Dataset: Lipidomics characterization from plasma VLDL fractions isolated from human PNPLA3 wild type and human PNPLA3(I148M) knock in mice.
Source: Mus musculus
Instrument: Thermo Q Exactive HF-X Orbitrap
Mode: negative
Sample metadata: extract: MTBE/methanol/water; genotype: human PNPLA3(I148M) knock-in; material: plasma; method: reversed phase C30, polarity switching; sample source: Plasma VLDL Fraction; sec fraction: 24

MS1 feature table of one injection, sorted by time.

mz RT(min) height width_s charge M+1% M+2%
219.0983 21.11 7.1e4 16 - - -
245.9891 21.11 7.1e4 11 - - -
532.9313 21.11 7.1e4 9 - - -
224.9497 21.12 1.5e5 10 - - -
229.9159 21.12 6.4e4 11 - - -
276.1038 21.14 8.3e4 21 - - -
203.0206 21.14 6.5e4 11 - - -
506.8722 21.15 1.2e5 10 - - -
522.9112 21.15 1.1e5 19 - - -
439.8891 21.15 1.1e5 24 - - -
249.1201 21.15 8.7e4 8 - - -
507.8768 21.15 7.9e4 24 - - -
498.7852 21.17 1.5e5 14 - - -
456.8982 21.17 1.5e5 9 - - -
472.9362 21.17 1.4e5 20 - - -
458.8949 21.17 1.1e5 94 - - -
315.1035 21.17 9.9e4 18 - - -
248.8297 21.17 9.6e4 13 - - -
486.9524 21.17 8.8e4 32 - - -
536.8851 21.17 8.1e4 13 - - -
352.8543 21.17 7.7e4 7 - - -
396.8915 21.18 1.9e5 12 - - -
536.8642 21.18 1.7e5 29 - - -
557.8345 21.18 1.6e5 5 - - -
248.9365 21.18 1.5e5 8 - - -
285.9675 21.18 1.2e5 19 - - -
365.1351 21.18 8.5e4 7 - - -
548.8827 21.18 8.3e4 24 - - -
301.0770 21.18 8.1e4 10 - - -
505.9039 21.18 6.8e4 13 - - -
466.9449 21.19 1.4e5 18 - - -
321.9443 21.19 1.1e5 9 - - -
293.1028 21.19 9.6e4 13 - - -
566.5608 21.19 9.5e4 9 - - -
490.8589 21.19 9.2e4 14 - - -
208.0725 21.19 8.7e4 18 - - -
469.9137 21.19 7.5e4 8 - - -
508.8693 21.19 6.4e4 3 - - -
249.1496 21.21 1.1e5 18 - - -
246.1211 21.21 6.6e4 6 - - -
357.2278 21.21 6.5e4 5 - - -
763.6058 21.21 5.9e4 10 - - -
374.9073 21.22 2.1e5 13 - - -
371.9017 21.22 1.3e5 21 - - -
421.9426 21.22 1.2e5 16 - - -
253.0891 21.22 9.9e4 58 - - -
404.9289 21.22 9.4e4 5 - - -
535.9352 21.22 9.2e4 10 - - -
343.9259 21.22 8.9e4 7 - - -
401.9259 21.22 8.9e4 17 - - -
557.9170 21.22 7.9e4 12 - - -
414.9851 21.22 7.5e4 9 - - -
329.0715 21.22 6.9e4 10 - - -
355.1247 21.22 6.5e4 7 - - -
224.9468 21.24 1.7e5 20 - - -
578.8696 21.24 1.5e5 10 - - -
362.9416 21.24 1.0e5 16 - - -
333.9385 21.24 9.2e4 10 - - -
427.1066 21.24 7.9e4 7 - - -
317.0824 21.24 7.6e4 10 - - -
468.8975 21.24 6.7e4 7 - - -
267.0105 21.24 6.4e4 10 - - -
309.1713 21.24 6.4e4 7 - - -
209.1544 21.25 2.6e5 18 - - -
250.9645 21.25 2.2e5 15 - - -
204.9701 21.25 1.4e5 11 - - -
344.0910 21.25 1.2e5 28 - - -
346.9976 21.25 1.2e5 12 - - -
308.9161 21.25 1.0e5 6 - - -
489.9302 21.25 1.0e5 13 - - -
737.5823 21.25 8.5e4 41 - - -
472.9127 21.25 7.3e4 19 - - -
356.9809 21.25 6.9e4 10 - - -
538.9602 21.25 6.6e4 6 - - -
246.9774 21.25 6.0e4 5 - - -
538.8613 21.27 2.4e5 33 - - -
470.9394 21.27 2.3e5 51 1 31 -
218.0780 21.27 1.5e5 42 - - -
494.8530 21.27 1.1e5 15 - - -
221.1544 21.27 1.1e5 20 - - -
854.9614 21.27 1.1e5 33 - - -
331.1130 21.27 1.0e5 55 - - -
426.9853 21.27 9.3e4 9 - - -
262.9896 21.27 9.2e4 63 - - -
400.1089 21.27 8.7e4 31 - - -
213.0991 21.27 8.7e4 39 - - -
553.5029 21.27 8.4e4 20 - - -
715.6146 21.27 8.1e4 14 - - -
584.8408 21.27 7.4e4 10 - - -
710.6504 21.27 7.3e4 6 - - -
458.3924 21.27 6.7e4 8 - - -
556.8721 21.28 1.2e5 18 - - -
534.8667 21.28 1.0e5 15 - - -
486.4238 21.28 9.1e4 6 - - -
429.3575 21.28 9.1e4 6 - - -
371.1687 21.28 8.9e4 7 - - -
286.0271 21.28 8.9e4 13 - - -
585.5347 21.28 8.6e4 16 - - -
399.1503 21.30 8.7e4 11 - - -
534.9302 21.30 7.0e4 8 - - -
